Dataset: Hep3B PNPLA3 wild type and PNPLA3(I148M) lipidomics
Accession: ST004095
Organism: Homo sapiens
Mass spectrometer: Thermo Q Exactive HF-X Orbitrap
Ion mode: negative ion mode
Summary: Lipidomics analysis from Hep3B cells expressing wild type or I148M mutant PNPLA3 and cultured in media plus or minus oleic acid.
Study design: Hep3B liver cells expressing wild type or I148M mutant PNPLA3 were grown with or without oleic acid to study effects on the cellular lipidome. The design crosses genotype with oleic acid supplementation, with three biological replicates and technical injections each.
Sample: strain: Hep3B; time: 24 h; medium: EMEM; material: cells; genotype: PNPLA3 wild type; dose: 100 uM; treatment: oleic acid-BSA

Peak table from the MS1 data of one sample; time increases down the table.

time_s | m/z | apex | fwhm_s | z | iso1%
625 | 1559.0301 | 9.0e4 | 5 | - | -
625 | 727.6452 | 2.3e5 | 18 | - | -
625 | 951.5210 | 2.0e5 | 5 | - | -
625 | 760.5581 | 1.4e5 | 6 | - | -
625 | 297.1527 | 1.3e5 | 12 | - | -
625 | 846.5305 | 1.2e5 | 6 | - | -
625 | 702.5068 | 8.8e4 | 15 | - | -
626 | 571.4696 | 2.1e5 | 6 | - | -
626 | 508.4734 | 2.0e5 | 8 | - | -
626 | 796.5903 | 1.1e5 | 11 | - | -
626 | 455.4103 | 9.8e4 | 24 | - | -
626 | 329.0323 | 8.3e4 | 20 | - | -
627 | 1094.6841 | 2.8e5 | 12 | 1 | 65
627 | 971.4782 | 1.6e5 | 8 | - | -
627 | 544.4501 | 1.3e5 | 6 | - | -
627 | 839.6156 | 1.0e5 | 11 | - | -
627 | 743.6335 | 8.3e4 | 10 | - | -
628 | 748.6122 | 2.6e5 | 14 | - | -
628 | 743.5949 | 1.9e5 | 15 | - | -
628 | 271.0159 | 1.7e5 | 8 | - | -
628 | 953.5346 | 1.4e5 | 5 | - | -
628 | 877.5786 | 1.1e5 | 6 | - | -
628 | 313.2386 | 9.2e4 | 12 | - | -
629 | 859.5871 | 3.8e5 | 12 | 1 | 56
629 | 795.5883 | 1.9e5 | 23 | - | -
629 | 1660.0871 | 1.5e5 | 5 | 1 | 82
629 | 908.6213 | 1.3e5 | 19 | - | -
629 | 481.4620 | 9.9e4 | 18 | - | -
629 | 228.9052 | 9.3e4 | 5 | - | -
630 | 212.9104 | 1.6e5 | 5 | - | -
630 | 699.6155 | 1.4e5 | 10 | - | -
631 | 701.5842 | 3.8e5 | 16 | 1 | 51
631 | 909.5515 | 3.5e5 | 11 | 1 | 66
631 | 226.9780 | 3.1e5 | 9 | - | -
631 | 773.9080 | 2.6e5 | 8 | - | -
631 | 823.6228 | 2.2e5 | 8 | 1 | 53
631 | 779.6402 | 2.0e5 | 16 | - | -
631 | 222.8777 | 1.6e5 | 11 | - | -
631 | 236.1049 | 1.4e5 | 15 | - | -
631 | 220.8772 | 1.3e5 | 8 | - | -
632 | 903.4916 | 3.6e5 | 9 | 1 | 48
632 | 299.9188 | 3.3e5 | 8 | - | -
632 | 1570.0530 | 2.5e5 | 7 | 1 | 70
632 | 780.8573 | 2.4e5 | 6 | - | -
632 | 768.2948 | 2.3e5 | 6 | - | -
633 | 727.6000 | 2.7e5 | 16 | - | -
633 | 1474.1433 | 2.3e5 | 6 | - | -
633 | 873.4591 | 2.2e5 | 6 | - | -
633 | 774.9111 | 1.6e5 | 6 | - | -
633 | 302.8274 | 1.3e5 | 18 | - | -
635 | 214.4917 | 3.8e5 | 28 | - | -
635 | 1515.0875 | 1.3e5 | 8 | 1 | 86
635 | 811.5836 | 1.2e5 | 13 | - | -
636 | 1545.0886 | 1.4e5 | 5 | - | -
637 | 932.6317 | 1.6e5 | 7 | - | -
638 | 877.5248 | 3.5e5 | 11 | 1 | 64
638 | 1518.1172 | 2.7e5 | 8 | 1 | 90
638 | 737.5374 | 2.3e5 | 9 | - | -
638 | 764.5554 | 1.8e5 | 5 | - | -
638 | 748.9467 | 1.8e5 | 5 | - | -
638 | 951.5267 | 1.3e5 | 9 | - | -
638 | 688.4953 | 1.3e5 | 6 | - | -
639 | 747.1938 | 3.0e5 | 11 | - | -
639 | 748.4894 | 2.6e5 | 6 | - | -
639 | 747.9570 | 2.5e5 | 11 | - | -
639 | 700.4919 | 2.0e5 | 21 | - | -
639 | 831.5279 | 1.7e5 | 9 | - | -
639 | 732.6256 | 1.6e5 | 6 | - | -
639 | 1511.0904 | 1.5e5 | 4 | 1 | 78
639 | 748.2070 | 1.4e5 | 6 | - | -
639 | 833.6027 | 9.6e4 | 8 | - | -
640 | 742.6333 | 1.7e5 | 22 | - | -
640 | 861.5457 | 1.7e5 | 19 | - | -
640 | 741.6455 | 2.6e5 | 6 | - | -
640 | 236.1051 | 8.0e4 | 7 | - | -
641 | 534.4885 | 3.5e5 | 9 | 1 | 39
641 | 597.4850 | 1.6e5 | 5 | - | -
642 | 820.5704 | 1.2e5 | 11 | 1 | 58
642 | 666.5320 | 9.8e4 | 4 | - | -
643 | 481.3323 | 2.7e5 | 18 | - | -
643 | 244.9851 | 9.7e4 | 11 | - | -
643 | 986.5355 | 8.5e4 | 4 | - | -
643 | 1026.2529 | 7.0e4 | 4 | - | -
643 | 1025.2522 | 6.4e4 | 4 | - | -
643 | 221.1541 | 6.2e4 | 5 | - | -
643 | 280.9829 | 5.3e4 | 5 | - | -
644 | 1553.1255 | 2.3e5 | 8 | 1 | 83
645 | 815.6500 | 3.4e5 | 11 | 1 | 44
645 | 844.5956 | 1.5e5 | 11 | - | -
646 | 977.7655 | 1.3e5 | 5 | 1 | 69
646 | 761.6051 | 8.3e4 | 8 | - | -
646 | 730.6570 | 7.0e4 | 7 | - | -
646 | 243.1598 | 4.3e4 | 4 | - | -
647 | 849.5654 | 3.4e5 | 6 | - | -
647 | 264.9342 | 1.8e5 | 10 | - | -
647 | 720.5901 | 1.7e5 | 11 | - | -
647 | 686.4790 | 1.5e5 | 8 | - | -
647 | 232.9863 | 1.2e5 | 4 | - | -
647 | 545.3464 | 8.8e4 | 5 | - | -
647 | 480.3544 | 7.4e4 | 4 | - | -
